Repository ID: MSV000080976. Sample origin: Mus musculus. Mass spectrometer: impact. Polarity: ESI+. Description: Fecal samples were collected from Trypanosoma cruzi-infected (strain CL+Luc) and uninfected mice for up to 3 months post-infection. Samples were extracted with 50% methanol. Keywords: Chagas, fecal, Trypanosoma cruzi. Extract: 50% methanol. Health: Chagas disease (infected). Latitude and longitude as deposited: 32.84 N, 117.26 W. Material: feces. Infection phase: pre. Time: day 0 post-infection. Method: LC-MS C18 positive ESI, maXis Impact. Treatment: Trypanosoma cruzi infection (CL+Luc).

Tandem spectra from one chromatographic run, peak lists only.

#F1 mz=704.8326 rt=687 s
117.0966=55 175.1377=46 233.1780=30 380.2488=50 389.2533=64 409.2696=72 409.7705=33 438.2910=92
438.7917=40 447.2940=100 467.3111=82 467.8127=40 496.3308=71 496.8337=32 505.3347=87 525.3513=58
525.8531=32 554.3729=42 563.3768=73 621.4183=80 679.4608=96 680.4644=32

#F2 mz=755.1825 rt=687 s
117.0974=4 395.2554=4 409.2682=4 419.2634=4 424.2746=5 438.2917=4 447.2939=4 453.2950=5
467.3097=4 482.3163=5 496.3338=4 505.3347=4 511.3358=4 540.3592=5 621.4181=4 679.4589=4
706.1504=7 706.4858=7 706.8214=5 709.4700=4 737.5011=4 755.1839=100

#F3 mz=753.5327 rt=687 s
117.0973=82 175.1386=67 395.2523=50 409.2708=61 424.2728=62 438.2913=66 447.2931=58 453.2959=69
467.3111=53 482.3188=50 511.3373=50 525.3531=49 621.4151=61 679.4579=53 706.1510=95 706.4865=100
706.8224=58 709.4698=50 737.5043=62 750.1736=54 750.5079=71 750.8450=56

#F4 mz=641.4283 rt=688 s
117.0971=7 157.1269=5 389.2552=5 402.2684=4 403.2547=4 409.2688=4 424.2732=4 431.2775=5
438.2938=6 446.2914=4 467.3064=8 505.3092=4 511.3306=4 518.3421=5 525.3516=6 533.3504=5
547.3660=4 554.3761=4 638.1702=4 638.4241=4 639.3937=5 641.4262=100

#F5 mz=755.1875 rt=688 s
117.0969=6 175.1380=4 389.2544=4 395.2562=3 409.2741=4 419.2657=4 424.2767=5 438.2924=4
447.2976=5 453.2976=6 467.3116=6 482.3172=5 511.3382=4 540.3601=4 651.4307=3 679.4616=4
706.1545=6 706.4882=8 706.8259=4 709.4754=4 737.5057=4 755.1885=100

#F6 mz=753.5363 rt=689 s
117.0973=80 157.1282=50 175.1389=68 409.2712=50 419.2657=64 424.2754=58 438.2907=68 447.2952=73
453.2979=80 467.3147=57 511.3372=50 540.3589=52 563.3796=67 593.3889=47 621.4210=51 679.4621=54
706.1603=99 706.4919=99 706.8218=97 709.4731=54 737.5079=47 750.5121=100

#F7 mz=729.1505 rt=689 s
706.1544=87 706.4879=100 706.8246=75 707.1586=33 707.4923=17 707.8250=3 711.2250=3 725.5023=48
725.8358=72 726.1699=48 726.5075=24 726.8415=8 727.1759=4 727.4794=8

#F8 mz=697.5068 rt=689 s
117.0976=66 157.1273=35 175.1381=64 233.1817=39 389.2552=60 409.2714=81 438.2926=85 447.2956=86
467.3141=80 467.8117=37 496.3318=63 496.8338=35 505.3394=77 525.3561=51 554.3740=39 563.3806=55
621.4218=54 679.4644=47 694.9828=52 695.2300=97 695.4818=100 695.7314=67

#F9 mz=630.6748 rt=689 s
158.9696=6 226.9568=12 373.2360=4 395.2595=4 409.2712=4 424.2680=3 431.2864=4 438.2836=4
447.2977=7 460.2967=3 467.3121=4 475.3147=3 483.3187=3 489.3330=4 505.3326=4 525.3534=5
526.3427=3 554.3793=4 627.6772=3 628.4135=4 628.7506=3 630.6749=100

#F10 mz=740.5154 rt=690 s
117.0979=7 175.1394=5 186.1301=4 402.2629=6 409.2699=4 431.2855=6 438.2912=5 447.2980=5
460.3071=7 467.3138=5 496.3354=4 505.3404=6 518.3493=6 525.3537=4 679.4657=4 720.8307=13
721.1678=12 721.4962=10 721.8344=5 723.4895=5 737.5060=8 740.5125=100

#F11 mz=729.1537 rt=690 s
706.1556=85 706.4896=88 706.8260=65 707.1590=37 707.4932=16 711.2261=4 711.4761=4 725.1561=4
725.5037=73 725.8376=100 726.1721=72 726.5059=41 726.8403=17 727.1713=6 727.4785=7

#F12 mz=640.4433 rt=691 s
87.0524=56 175.1396=62 226.9561=54 371.2445=59 380.2463=44 438.2985=58 447.3036=46 467.7999=50
496.3430=68 496.8338=53 497.3308=57 505.3243=79 525.3550=58 525.8614=50 534.3455=49 554.3769=100
555.3665=46 563.3622=48 583.4022=44 592.3931=51 621.4218=62 638.4304=53

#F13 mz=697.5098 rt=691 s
117.0977=71 175.1384=58 380.2500=38 389.2553=54 409.2724=65 409.7749=30 438.2924=78 447.2956=72
467.3136=43 467.8154=34 496.3362=62 505.3363=52 525.3541=33 563.3773=47 621.4222=39 678.2089=36
679.4645=34 694.9811=66 695.2338=100 695.4834=91 695.7305=60 695.9871=33

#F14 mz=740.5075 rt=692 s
117.0959=4 175.1389=4 389.2539=4 402.2610=4 409.2705=4 431.2835=4 433.2766=4 438.2893=5
447.2925=4 460.3023=5 467.3102=4 489.3233=6 547.3619=3 621.4181=4 665.4398=3 679.4614=3
720.8269=5 721.1621=5 721.4951=4 723.4822=4 737.5042=6 740.5084=100

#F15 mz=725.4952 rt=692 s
175.1375=6 389.2532=6 409.2680=9 438.2902=11 447.2943=8 467.3102=10 496.3322=10 505.3338=6
525.3555=7 554.3762=6 563.3796=8 621.4186=8 679.4587=9 706.1530=43 706.4846=41 706.8190=22
707.1525=12 721.8289=16 722.1627=8 722.2223=6 722.4916=6 725.4963=100

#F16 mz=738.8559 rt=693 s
117.0978=65 175.1373=55 402.2624=66 409.2692=54 438.2883=47 447.2935=75 460.3037=66 467.3092=54
489.3238=45 491.3225=46 496.3290=42 505.3336=45 525.3509=53 547.3651=49 563.3765=49 607.4023=43
665.4423=52 679.4669=57 735.5004=100 735.8372=99 736.1676=73 736.5003=70

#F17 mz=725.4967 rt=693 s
117.0967=8 175.1386=7 380.2476=7 389.2521=7 409.2702=10 438.2943=10 438.7925=7 447.2955=9
467.3108=8 467.8120=5 496.3341=9 505.3354=8 525.3544=6 563.3775=8 621.4186=9 679.4585=8
706.1524=27 706.4852=27 706.8194=17 707.1546=8 721.8289=9 725.4975=100

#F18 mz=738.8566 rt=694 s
117.0967=100 175.1382=66 389.2545=61 409.2680=85 431.2827=94 433.2770=77 447.2939=92 460.3024=97
467.3119=85 489.3233=66 496.3305=70 505.3373=70 518.3450=67 525.3489=57 549.3622=58 607.4021=61
621.4194=74 679.4602=84 723.4862=57 735.8382=86 736.4977=79 736.7361=75

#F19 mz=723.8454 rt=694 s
117.0972=16 175.1383=10 380.2482=10 389.2539=14 409.2705=14 438.2918=18 447.2937=16 467.3117=17
496.3307=11 505.3354=13 525.3519=12 563.3788=12 621.4184=14 679.4591=16 706.1508=25 706.4831=27
706.8189=12 720.8270=87 721.1606=100 721.4957=63 721.8304=30 722.1626=12

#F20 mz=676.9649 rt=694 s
115.0814=72 117.0951=75 175.1376=75 233.1796=52 389.2467=62 403.2534=65 409.2666=65 410.2630=67
431.2795=64 439.2794=76 467.3087=85 497.3180=52 511.3381=51 519.8320=54 526.3427=64 562.3670=56
656.4453=52 674.4475=73 674.7097=63 674.9526=100 675.1988=81 675.4429=97

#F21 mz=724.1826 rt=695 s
117.0964=20 175.1382=17 380.2482=15 389.2516=19 409.2679=24 438.2897=27 447.2950=23 467.3101=34
467.8106=14 496.3311=26 505.3343=21 525.3505=17 563.3763=18 621.4213=20 679.4598=27 706.1518=37
706.4865=38 706.8218=18 720.8266=61 721.1609=100 721.4951=66 721.8287=33

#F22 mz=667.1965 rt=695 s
115.0816=6 158.9693=5 226.9569=11 359.2265=5 388.2492=5 417.2687=6 424.2779=5 439.2820=5
446.2804=8 446.7849=5 497.3317=6 504.3311=6 505.3370=5 525.3516=7 554.3716=7 562.3705=5
563.3714=6 620.4097=5 663.7007=10 663.9428=11 664.1954=7 667.1983=100

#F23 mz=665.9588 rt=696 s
87.0508=34 158.9692=33 175.1381=41 226.9566=100 380.2500=28 403.2490=32 417.2688=36 438.2912=32
439.2818=34 453.2963=29 504.3260=34 511.3287=31 519.3372=29 525.3540=33 533.3522=54 562.3657=37
577.3708=30 663.4437=96 663.6935=68 663.9443=90 664.2023=47 664.4465=47

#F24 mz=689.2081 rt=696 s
99.0877=6 117.0983=7 226.9540=6 389.2553=9 409.2686=6 438.2863=7 447.2952=8 487.3281=5
496.3333=7 496.8341=6 525.3513=5 612.4136=11 621.4069=5 669.9579=7 670.2033=7 670.4528=8
686.1144=10 686.4550=11 686.7986=17 687.1429=28 687.4666=18 689.2103=100

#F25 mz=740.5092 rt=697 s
117.0969=3 175.1380=3 373.2404=4 389.2542=4 402.2602=4 409.2698=5 431.2820=5 433.2791=3
438.2903=5 447.2939=4 460.3018=4 467.3107=5 489.3236=5 496.3314=4 505.3371=3 518.3434=3
525.3536=4 547.3628=3 621.4191=3 679.4597=4 737.5009=6 740.5087=100

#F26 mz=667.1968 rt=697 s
117.0966=7 133.0912=5 226.9549=12 409.2660=5 410.2600=4 417.2627=5 431.2768=5 438.2888=5
446.2877=6 467.3041=4 475.3059=6 482.3128=4 496.3275=6 504.3242=5 519.3353=5 533.3505=5
562.3734=5 584.3886=4 591.3868=4 663.6968=4 663.9492=6 667.1973=100

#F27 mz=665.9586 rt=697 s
87.0516=62 133.0923=32 158.9700=48 175.1384=35 226.9559=100 366.2375=38 424.2736=42 438.2888=39
447.2905=41 453.2937=44 482.3210=36 489.3267=34 504.3309=38 505.3378=36 533.3468=37 562.3714=37
562.8726=39 563.3781=32 663.4391=77 663.6970=80 663.9426=54 664.1989=48

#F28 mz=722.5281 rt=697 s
117.0972=55 175.1378=33 380.2493=59 389.2536=56 409.2700=90 409.7726=40 438.2913=100 438.7943=36
447.2946=85 467.3106=97 467.8145=42 496.3314=69 496.8346=43 505.3364=65 525.3531=74 525.8536=36
554.3731=40 563.3764=55 583.3933=35 621.4192=66 679.4626=75 720.8267=71

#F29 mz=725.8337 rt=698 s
117.0977=4 175.1379=3 351.2287=3 380.2483=6 389.2553=5 409.2697=7 409.7705=4 438.2907=9
438.7932=4 447.2954=7 467.3100=8 467.8123=3 496.3317=8 496.8337=4 505.3349=5 525.3508=5
554.3731=4 563.3781=6 621.4197=6 679.4598=7 706.1512=4 725.8340=100

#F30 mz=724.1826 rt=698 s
117.0969=61 175.1383=49 233.1793=45 380.2487=56 389.2535=77 409.2705=83 438.2907=95 438.7924=51
447.2943=93 467.3111=100 467.8136=50 496.3317=83 496.8344=42 505.3359=90 525.3533=70 554.3733=59
563.3784=68 621.4197=68 679.4605=77 720.8284=49 721.1642=62 721.4965=51

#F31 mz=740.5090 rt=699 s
117.0967=5 380.2498=3 389.2538=3 402.2621=4 409.2721=4 431.2824=4 433.2809=3 438.2920=4
447.2959=4 460.3047=5 467.3120=4 489.3252=4 491.3206=3 496.3316=5 505.3355=3 525.3566=3
547.3666=4 563.3772=3 679.4603=3 723.4856=3 737.5020=5 740.5099=100

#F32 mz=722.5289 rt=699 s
117.0966=57 175.1378=46 186.1293=37 380.2496=55 389.2534=54 409.2696=83 409.7711=40 438.2911=100
438.7907=43 447.2949=73 467.3114=97 467.8136=46 496.3337=86 496.8339=42 505.3365=71 525.3524=68
525.8555=35 554.3727=48 563.3770=59 621.4205=63 679.4591=69 720.8312=34

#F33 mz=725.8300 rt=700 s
117.0967=4 175.1369=4 351.2261=3 380.2463=4 389.2519=4 409.2675=8 409.7700=3 438.2888=8
438.7892=4 447.2928=7 467.3089=8 467.8117=3 496.3301=6 496.8327=4 505.3337=6 525.3496=6
525.8506=3 554.3716=5 563.3751=5 621.4161=5 679.4566=7 725.8304=100

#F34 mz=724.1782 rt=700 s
117.0968=64 175.1376=48 233.1785=36 351.2259=36 380.2462=63 389.2514=75 409.2672=78 409.7679=41
438.2893=98 438.7908=53 447.2921=100 467.3083=92 467.8104=50 496.3294=93 496.8306=48 505.3333=78
525.3508=65 554.3715=48 563.3749=70 621.4157=75 679.4579=87 680.4611=37

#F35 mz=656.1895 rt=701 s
117.0955=5 133.0924=4 226.9545=5 389.2505=3 395.2503=4 417.2671=3 446.2837=5 447.2891=4
453.2899=4 475.3053=5 477.3013=3 496.3284=4 504.3248=4 511.3399=4 519.3323=4 540.3530=3
555.3594=4 598.3868=4 652.6793=4 653.1813=5 654.4280=4 656.1877=100

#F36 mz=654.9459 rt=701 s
117.0959=52 357.2210=39 410.2626=45 424.2760=53 431.2809=39 453.2896=44 467.8032=46 475.3157=45
482.3160=71 482.8082=46 504.3326=39 505.3345=53 518.3381=53 525.3526=41 540.3593=40 562.3668=39
598.4049=44 651.4304=53 652.4346=100 652.6841=100 652.9311=99 653.4397=44

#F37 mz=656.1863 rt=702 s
81.0384=3 117.0962=4 133.0916=3 380.2411=4 417.2658=4 424.2679=5 431.2762=3 438.2887=3
467.3062=7 475.3018=4 482.3113=4 496.3272=5 505.3155=3 525.3466=4 548.3475=3 577.3842=3
583.3845=3 651.4262=3 652.6829=4 652.9349=3 653.4272=3 656.1855=100

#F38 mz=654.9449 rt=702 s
402.2570=54 409.2685=62 438.2855=73 447.2895=81 453.2906=83 467.3087=58 467.8074=59 475.2993=53
505.3301=56 511.3404=64 525.8508=56 540.8544=56 562.3633=61 569.8710=56 577.3773=62 592.3777=57
598.8942=55 621.4087=59 627.4218=56 634.4235=60 651.4293=78 652.6801=100

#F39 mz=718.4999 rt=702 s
117.0967=84 157.1268=37 175.1371=58 186.1277=54 233.1764=37 313.2018=34 380.2455=46 389.2506=62
409.2668=64 438.2885=100 447.2914=91 467.3086=79 496.3293=73 496.8328=32 505.3316=77 525.3503=55
554.3731=34 563.3735=80 621.4158=67 679.4568=66 714.9774=47 715.2240=30

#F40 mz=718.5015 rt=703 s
117.0963=83 175.1371=61 186.1286=34 351.2267=32 380.2479=53 389.2522=81 409.2671=71 438.2885=86
438.7900=32 447.2932=100 467.3100=89 467.8117=34 496.3291=83 496.8322=36 505.3355=91 525.3492=61
554.3704=47 563.3757=66 583.3930=33 621.4163=75 679.4578=81 714.9772=37

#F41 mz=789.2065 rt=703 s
99.0870=3 117.0962=3 157.1274=4 175.1364=4 380.2464=3 389.2510=3 409.2649=4 417.2656=3
446.2856=4 447.2934=4 475.3056=4 496.3317=4 504.3277=4 505.3359=3 533.3496=4 562.3741=3
563.3790=3 679.4604=3 725.4936=3 737.4972=3 740.5067=5 789.2045=100

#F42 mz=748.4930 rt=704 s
117.0968=3 725.4967=86 725.8305=100 726.1649=60 726.4990=35 726.8339=20 727.1617=6 744.4982=4
744.8407=29 745.1769=31 745.5140=27 745.8420=16 746.1830=6 746.5112=5

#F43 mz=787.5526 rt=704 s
87.0506=62 99.0864=66 117.0975=100 175.1369=77 186.1288=61 417.2651=65 438.2867=66 446.2852=66
447.2904=63 496.3276=68 504.3271=65 505.3334=57 533.3500=73 562.3676=76 563.3777=64 591.3846=70
621.4134=57 679.4577=70 737.4993=71 740.1675=65 785.5175=75 786.0204=59

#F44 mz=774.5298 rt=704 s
117.0955=4 226.9554=4 380.2481=4 395.2529=4 409.2650=3 419.2615=3 424.2756=4 447.2914=4
453.2941=4 467.3116=4 482.8116=3 511.3320=5 525.3498=4 679.4595=4 725.4954=13 725.8321=15
726.1637=7 726.4914=4 737.4957=4 755.1838=4 767.5178=3 774.5296=100

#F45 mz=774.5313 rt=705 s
117.0968=5 157.1276=4 175.1386=4 380.2451=4 395.2545=4 409.2680=3 438.2884=3 447.2971=4
453.2952=4 467.3123=5 482.3163=4 496.3321=5 525.3556=4 540.3571=4 621.4149=4 679.4604=4
725.4923=10 725.8348=13 726.1638=10 726.5023=4 737.5042=5 774.5320=100

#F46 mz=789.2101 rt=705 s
99.0856=3 117.0963=7 157.1262=4 175.1376=3 389.2529=4 405.2512=3 409.2679=4 417.2652=5
446.2863=5 467.3123=4 475.3097=5 475.8151=4 496.3376=3 496.8375=4 504.3289=4 533.3494=4
679.4562=4 726.1688=3 737.4988=4 740.1795=3 740.5076=4 789.2065=100

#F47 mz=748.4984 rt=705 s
725.4984=87 725.8317=100 726.1672=65 726.5016=33 726.8317=15 727.1642=4 744.8452=39 745.1772=53
745.5137=41 745.8497=19 746.1841=10 746.5089=4

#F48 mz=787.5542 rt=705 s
99.0865=55 117.0967=68 175.1365=91 380.2507=67 389.2519=59 409.2683=71 417.2648=59 438.2909=57
446.2905=93 446.7916=56 447.2928=64 467.3100=100 475.3096=68 496.3300=55 504.3262=58 504.8294=68
505.3389=57 533.3524=72 621.4205=54 679.4614=67 784.5295=69 785.5152=72

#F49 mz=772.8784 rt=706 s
117.0968=37 175.1374=38 226.9557=40 389.2520=28 409.2684=30 424.2732=35 438.2901=41 447.2986=31
453.2885=37 467.3105=33 482.3164=32 496.3333=29 511.3350=47 540.3597=32 679.4620=28 709.4717=34
725.4964=90 725.8304=100 726.1688=55 769.5277=41 769.8605=39 770.1939=27

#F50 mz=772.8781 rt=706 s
117.0964=32 175.1378=36 226.9556=33 233.1799=23 409.2680=29 419.2626=32 424.2736=26 438.2886=33
447.2958=27 453.3003=40 467.3101=35 482.3174=36 511.3334=37 525.3508=26 540.3574=28 709.4729=26
725.4994=83 725.8349=100 726.1682=41 726.5045=29 737.5027=25 767.5140=31

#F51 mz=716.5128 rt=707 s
117.0969=28 157.1268=16 175.1373=20 186.1286=16 380.2495=23 389.2520=33 409.2706=39 409.7714=17
438.2894=43 447.2941=37 467.3123=40 496.3325=37 505.3354=28 525.3504=23 525.8546=16 563.3764=25
583.3965=15 621.4193=22 679.4597=22 714.4745=62 714.7293=88 714.9797=100

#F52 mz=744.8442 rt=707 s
380.2491=8 409.2693=8 438.2870=7 447.2988=8 467.3109=7 496.3327=7 505.3328=7 563.3781=7
725.4998=100 725.8332=97 726.1679=68 726.5012=34 726.8420=14 737.5007=7 740.5131=6 740.8464=16
741.1782=71 741.5144=45 741.8466=16 743.0079=8 743.2510=7 744.8434=87

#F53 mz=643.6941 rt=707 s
99.0877=21 117.0956=14 175.1395=15 395.2524=18 409.2669=17 410.2611=15 447.2963=18 460.3050=19
461.2986=14 467.3099=19 475.3117=20 490.3210=20 496.3381=21 518.8461=16 541.3500=15 554.3652=23
640.4115=100 640.9171=66 641.4191=44 641.6860=20 641.9240=22 642.1712=18

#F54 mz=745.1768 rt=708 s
175.1377=5 380.2489=6 409.2703=6 438.2872=7 438.7910=5 447.2955=8 467.3101=9 496.3326=8
505.3346=6 525.3516=6 563.3749=6 621.4182=6 679.4579=6 725.4975=76 725.8313=86 726.1658=53
726.5003=23 726.8386=8 737.5023=7 741.5079=17 741.8428=6 745.1775=100

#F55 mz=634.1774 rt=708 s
87.0523=4 115.0812=3 117.0969=5 158.9706=15 175.1384=3 226.9557=39 351.2253=4 380.2498=6
395.7620=4 403.2479=4 417.7673=5 433.2810=4 447.2922=4 467.3150=4 497.3310=4 511.8337=6
518.3488=4 533.3428=5 630.9148=8 631.4037=15 632.4008=6 634.1759=100

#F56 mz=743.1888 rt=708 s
117.0959=3 389.2508=3 409.2706=4 438.2885=5 447.2922=3 467.3073=4 496.3282=4 679.4630=3
725.4973=21 725.8290=18 726.1679=9 739.9990=3 740.1722=84 740.5071=100 740.8414=71 741.1746=35
741.5087=13

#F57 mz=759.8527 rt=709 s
117.0957=6 175.1383=4 389.2528=4 402.2601=6 409.2676=6 431.2801=5 438.2911=6 447.2943=5
460.3025=4 467.3133=5 489.3195=4 496.3281=6 525.3508=4 621.4204=5 679.4538=4 737.4998=6
740.1715=11 740.5077=14 740.8431=8 756.4935=6 756.9960=6 759.8541=100

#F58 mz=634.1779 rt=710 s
87.0495=3 90.9825=4 133.0916=4 158.9691=12 226.9551=28 380.2520=5 402.7651=3 409.2654=3
424.2775=3 438.2918=3 453.2960=4 467.3088=5 525.3577=5 547.3649=3 554.8725=3 563.3820=3
606.3985=4 630.9051=4 631.1725=3 631.4058=12 632.4131=6 634.1747=100

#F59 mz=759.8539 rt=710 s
117.0963=7 157.1273=5 380.2509=4 402.2620=4 409.2701=4 431.2839=6 438.2905=4 447.2967=4
467.3102=7 489.3234=5 491.3173=5 496.3302=5 505.3390=4 518.3432=4 547.3637=4 576.3815=4
621.4171=4 737.5035=4 740.1754=8 740.5081=9 740.8408=5 759.8552=100

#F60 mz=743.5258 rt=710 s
117.0960=5 175.1385=5 186.1281=4 409.2689=8 447.2942=6 467.3127=6 496.3294=6 525.3526=6
525.8528=5 563.3771=5 679.4574=4 725.4976=28 725.8331=33 726.1669=15 726.5044=7 737.5002=6
740.1741=61 740.5084=100 740.8417=65 741.1765=35 741.5141=13 741.8378=4

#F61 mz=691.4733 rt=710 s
87.0518=23 117.0978=36 175.1378=24 226.9565=31 389.2509=28 410.2560=22 415.9400=24 438.2920=44
446.2863=23 467.3103=28 467.8161=24 496.3339=57 497.3213=30 525.3539=31 554.3782=34 554.8705=22
621.4190=26 670.4534=27 688.9592=44 689.2133=45 689.4577=100 689.7135=30

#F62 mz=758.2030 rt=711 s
117.0962=40 175.1355=35 389.2512=37 409.2717=40 431.2840=42 438.2897=41 447.2955=40 460.3082=54
467.3132=41 489.3213=38 496.3331=48 505.3323=35 518.3450=45 547.3650=35 549.3654=35 723.4818=39
737.4993=56 740.5063=41 754.8501=36 755.1834=100 755.5161=45 756.4963=68

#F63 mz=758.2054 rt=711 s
117.0964=72 175.1390=52 409.2712=83 431.2825=53 438.2924=67 447.2946=55 460.3013=69 467.3105=48
489.3218=69 496.3314=65 518.3472=57 525.3558=57 547.3666=67 563.3780=44 665.4464=53 679.4564=46
740.1772=55 740.5134=46 754.8472=60 755.1872=100 755.5199=77 756.4986=77
